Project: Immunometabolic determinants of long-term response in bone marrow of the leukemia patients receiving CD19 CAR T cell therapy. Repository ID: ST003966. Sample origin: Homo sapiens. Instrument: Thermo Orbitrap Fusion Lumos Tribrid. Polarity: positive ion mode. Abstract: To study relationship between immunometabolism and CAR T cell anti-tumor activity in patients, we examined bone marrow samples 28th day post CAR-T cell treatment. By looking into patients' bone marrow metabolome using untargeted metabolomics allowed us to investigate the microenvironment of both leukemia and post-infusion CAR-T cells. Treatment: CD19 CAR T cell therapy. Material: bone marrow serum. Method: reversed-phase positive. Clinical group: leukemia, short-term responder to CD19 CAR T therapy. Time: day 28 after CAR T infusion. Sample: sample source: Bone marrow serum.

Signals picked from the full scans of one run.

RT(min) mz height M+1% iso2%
8.06 1327.9131 9.7e6 - -
8.06 1337.9942 8.8e6 - -
8.06 1087.7484 8.1e6 - -
8.06 1242.0672 8.0e6 - -
8.06 1448.9072 7.2e6 131 -
8.06 1022.9962 7.2e6 - -
8.07 1078.9930 3.3e7 - -
8.07 1023.2336 3.1e7 - -
8.07 1233.3512 3.0e7 - -
8.07 1015.8783 2.9e7 - -
8.07 1159.5968 2.7e7 - -
8.07 1079.3067 2.7e7 - -
8.07 1079.0570 2.7e7 - -
8.07 1087.1221 2.7e7 - -
8.07 1079.1819 2.6e7 - -
8.07 1023.2919 2.5e7 - -
8.07 1015.7591 2.2e7 - -
8.07 1233.2786 1.9e7 - -
8.07 1023.4099 1.9e7 24 -
8.07 1232.9920 1.9e7 - -
8.07 1150.8592 1.8e7 170 -
8.07 966.5545 1.8e7 - -
8.07 1233.2062 1.8e7 - -
8.07 1242.4960 1.7e7 - -
8.07 1159.8646 1.6e7 - -
8.07 1159.9305 1.5e7 - -
8.07 959.4410 1.5e7 - -
8.07 1015.9960 1.5e7 - -
8.07 1142.4546 1.5e7 - -
8.07 1023.4690 1.4e7 39 -
8.07 1151.3937 1.3e7 - -
8.07 1151.2610 1.3e7 - -
8.07 959.3300 1.2e7 - -
8.07 966.6119 1.2e7 - -
8.07 959.2728 1.2e7 - -
8.07 959.3846 1.1e7 - -
8.07 959.2182 1.1e7 130 -
8.07 1086.9351 1.1e7 185 -
8.07 1086.8712 1.1e7 164 -
8.07 966.3313 1.1e7 58 -
8.07 1448.9910 1.1e7 134 -
8.07 1079.4947 9.8e6 - -
8.07 915.7366 9.5e6 - -
8.07 1089.4350 9.3e6 - -
8.07 966.7213 9.2e6 - -
8.07 1242.1376 8.9e6 138 -
8.07 1144.2552 8.3e6 - -
8.07 1438.9070 8.3e6 - -
8.07 1161.7955 8.3e6 - -
8.07 1224.0598 8.0e6 - -
8.07 1072.8039 7.9e6 - -
8.07 1242.7124 7.6e6 - -
8.07 952.2142 7.5e6 - -
8.07 1327.8335 7.3e6 - -
8.07 1081.8037 7.1e6 - -
8.07 959.1614 7.0e6 157 -
8.07 1075.4285 6.9e6 - -
8.07 908.9968 6.8e6 - -
8.07 1159.2626 6.7e6 - -
8.08 1159.5298 3.2e7 - -
8.08 1151.0603 3.2e7 - -
8.08 1015.9364 2.5e7 - -
8.08 1015.8195 2.4e7 - -
8.08 1150.9251 2.4e7 - -
8.08 1079.1196 2.0e7 - -
8.08 178.2877 1.9e7 - -
8.08 966.4970 1.6e7 - -
8.08 1150.7920 1.6e7 171 -
8.08 1015.7004 1.6e7 - -
8.08 1087.0588 1.5e7 - -
8.08 1015.5242 1.5e7 - -
8.08 1070.9894 1.4e7 - -
8.08 1078.8661 1.4e7 149 -
8.08 1151.3275 1.4e7 - -
8.08 1086.9956 1.3e7 125 -
8.08 1016.0548 1.3e7 - -
8.08 178.2899 1.3e7 - -
8.08 1008.2272 1.2e7 - -
8.08 1223.9156 1.2e7 - -
8.08 1438.7402 1.2e7 - -
8.08 1023.6456 1.2e7 - -
8.08 1327.9924 1.1e7 - -
8.08 1142.5224 1.1e7 - -
8.08 1071.3670 1.1e7 - -
8.08 1242.7859 1.1e7 - -
8.08 966.4429 1.0e7 - -
8.08 1071.1780 9.8e6 - -
8.08 1337.7631 9.7e6 - -
8.08 1232.9198 9.6e6 122 -
8.08 1023.5885 9.0e6 - -
8.08 1079.6200 9.0e6 - -
8.08 1328.3006 8.7e6 - -
8.08 952.2709 8.3e6 - -
8.08 1015.4651 7.8e6 - -
8.08 1008.2856 7.7e6 - -
8.08 1144.3901 7.5e6 - -
8.08 1337.9167 6.7e6 - -
8.09 1150.9929 2.8e7 - -
8.09 1233.1351 2.3e7 - -
8.09 1023.1735 2.1e7 - -
